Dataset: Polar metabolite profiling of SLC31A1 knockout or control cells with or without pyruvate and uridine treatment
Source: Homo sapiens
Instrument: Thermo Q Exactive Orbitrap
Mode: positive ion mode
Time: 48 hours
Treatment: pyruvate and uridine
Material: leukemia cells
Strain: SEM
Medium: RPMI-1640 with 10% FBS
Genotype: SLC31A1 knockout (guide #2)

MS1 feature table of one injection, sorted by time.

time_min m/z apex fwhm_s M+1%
9.78 290.098 6.6e4 10 -
9.78 134.081 6.5e4 13 -
9.78 332.097 5.8e4 41 -
9.78 954.069 5.5e4 6 -
9.80 509.042 1.9e5 16 -
9.80 239.149 1.4e5 81 -
9.80 268.103 1.4e5 49 -
9.80 904.106 1.1e5 7 -
9.80 149.071 9.8e4 91 -
9.80 245.077 9.3e4 24 -
9.80 72.044 8.2e4 12 -
9.80 121.069 6.7e4 15 -
9.83 189.196 3.7e5 66 -
9.83 184.138 3.5e5 10 -
9.83 877.039 2.3e5 15 -
9.83 450.004 2.2e5 16 31
9.83 368.117 1.5e5 43 -
9.83 447.071 1.1e5 37 -
9.83 74.023 8.6e4 31 -
9.83 242.066 8.2e4 74 -
9.83 166.086 8.1e4 13 -
9.83 139.018 7.6e4 54 -
9.83 262.092 6.9e4 18 -
9.83 394.144 5.5e4 10 -
9.85 642.029 3.2e5 12 35
9.85 97.028 2.1e5 13 -
9.85 205.082 1.7e5 16 -
9.85 752.064 1.2e5 9 -
9.85 97.027 1.0e5 16 -
9.85 593.099 1.0e5 7 -
9.85 473.132 6.5e4 12 -
9.85 227.066 6.2e4 10 -
9.85 169.078 4.3e4 10 -
9.88 489.114 2.8e5 12 -
9.88 277.150 1.9e5 16 -
9.88 428.058 1.4e5 12 -
9.88 170.096 1.2e5 496 -
9.88 755.133 9.5e4 10 -
9.88 341.097 7.9e4 15 -
9.88 267.119 7.5e4 15 -
9.88 188.092 7.3e4 31 -
9.88 204.082 6.8e4 10 -
9.88 171.185 5.7e4 16 -
9.90 348.069 3.8e5 30 -
9.90 212.055 3.3e5 24 -
9.90 422.035 2.8e5 12 -
9.90 347.096 2.7e5 15 -
9.90 791.148 2.0e5 13 -
9.90 465.991 1.3e5 21 -
9.90 235.056 1.1e5 13 -
9.90 574.159 1.0e5 51 -
9.90 194.045 1.0e5 15 -
9.90 222.097 8.2e4 60 -
9.90 377.118 6.1e4 50 -
9.90 407.116 5.5e4 22 -
9.90 185.056 4.9e4 13 -
9.93 113.107 3.4e5 350 -
9.93 405.008 3.4e5 13 -
9.93 144.066 3.1e5 18 -
9.93 167.068 2.1e5 19 -
9.93 773.145 1.9e5 12 -
9.93 380.117 1.6e5 60 -
9.93 506.013 1.5e5 28 -
9.93 451.118 1.4e5 30 -
9.93 352.123 1.2e5 18 -
9.93 232.070 1.1e5 15 -
9.93 296.063 1.0e5 15 -
9.93 165.114 1.0e5 25 -
9.93 425.128 1.0e5 24 -
9.93 146.980 8.6e4 101 -
9.93 154.050 8.2e4 49 -
9.93 350.107 7.7e4 81 -
9.93 597.999 6.5e4 9 -
9.93 144.077 6.5e4 13 -
9.93 356.129 5.7e4 9 -
9.93 140.034 5.1e4 65 -
9.93 207.124 4.7e4 10 -
9.95 273.119 1.9e5 31 -
9.95 276.118 1.9e5 18 -
9.95 166.081 1.6e5 18 -
9.95 323.107 1.5e5 37 -
9.95 126.055 1.3e5 22 -
9.95 166.129 1.1e5 19 -
9.95 278.123 1.1e5 10 -
9.95 166.097 1.1e5 158 -
9.95 253.104 1.1e5 129 -
9.95 166.050 8.1e4 42 -
9.95 365.105 7.9e4 31 -
9.95 96.044 7.0e4 166 -
9.95 461.358 6.7e4 80 -
9.95 431.092 6.3e4 69 -
9.95 128.071 4.9e4 9 -
9.95 272.088 4.6e4 25 -
9.98 260.076 4.1e5 29 -
9.98 233.065 3.9e5 13 -
9.98 215.055 3.0e5 13 -
9.98 129.018 2.5e5 27 -
9.98 295.113 1.9e5 43 -
9.98 361.115 1.1e5 26 -
9.98 160.060 1.1e5 97 -
